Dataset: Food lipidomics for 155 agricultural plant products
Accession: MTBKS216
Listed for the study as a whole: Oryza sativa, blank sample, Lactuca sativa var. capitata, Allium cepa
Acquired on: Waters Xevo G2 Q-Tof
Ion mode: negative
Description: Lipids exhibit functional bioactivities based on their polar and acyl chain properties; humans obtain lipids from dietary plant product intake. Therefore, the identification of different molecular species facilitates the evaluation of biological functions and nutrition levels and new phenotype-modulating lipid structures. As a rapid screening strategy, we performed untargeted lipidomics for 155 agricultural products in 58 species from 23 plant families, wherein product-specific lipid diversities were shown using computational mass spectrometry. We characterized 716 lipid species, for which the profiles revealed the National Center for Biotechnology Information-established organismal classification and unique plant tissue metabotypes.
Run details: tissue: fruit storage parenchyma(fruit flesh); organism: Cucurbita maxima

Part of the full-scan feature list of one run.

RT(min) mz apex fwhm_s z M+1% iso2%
8.71 100.932 2.2e2 3 - - -
8.72 672.461 6.0e2 2 - - -
8.72 158.976 2.5e2 2 - - -
8.72 693.441 5.9e2 2 - - -
8.73 322.714 5.3e2 2 - - -
8.73 199.805 4.5e2 1 - - -
8.73 767.410 3.4e2 3 - - -
8.74 673.483 3.0e2 3 - - -
8.74 699.484 2.2e2 2 - - -
8.74 693.453 6.7e2 3 1 50 -
8.74 142.884 7.7e2 2 - - -
8.74 219.846 3.3e2 2 - - -
8.75 127.048 6.1e2 1 - - -
8.75 221.842 2.8e2 3 - - -
8.76 698.475 4.9e2 2 - - -
8.76 729.412 2.5e2 2 - - -
8.77 673.471 3.4e2 3 - - -
8.77 320.714 2.4e2 2 - - -
8.78 120.059 2.7e2 3 - - -
8.78 696.475 2.3e2 6 - - -
8.79 137.039 2.8e2 3 - - -
8.79 320.721 2.5e2 3 - - -
8.80 195.812 5.0e2 7 - - -
8.80 199.810 3.4e2 3 - - -
8.81 221.843 2.8e2 2 - - -
8.81 695.456 5.1e2 6 - - -
8.82 106.043 2.5e2 3 - - -
8.82 107.025 2.4e2 2 - - -
8.83 180.839 6.9e2 3 - - -
8.83 136.051 2.5e2 3 - - -
8.83 148.051 2.8e2 1 - - -
8.83 124.051 3.4e2 1 - - -
8.84 673.486 2.8e2 2 - - -
8.85 695.464 6.6e2 2 - - -
8.85 893.732 3.1e2 3 - - -
8.85 160.845 2.6e2 2 - - -
8.85 322.714 3.7e2 1 - - -
8.85 187.942 3.3e2 6 - - -
8.85 127.048 2.4e2 2 - - -
8.86 197.806 3.1e2 2 - - -
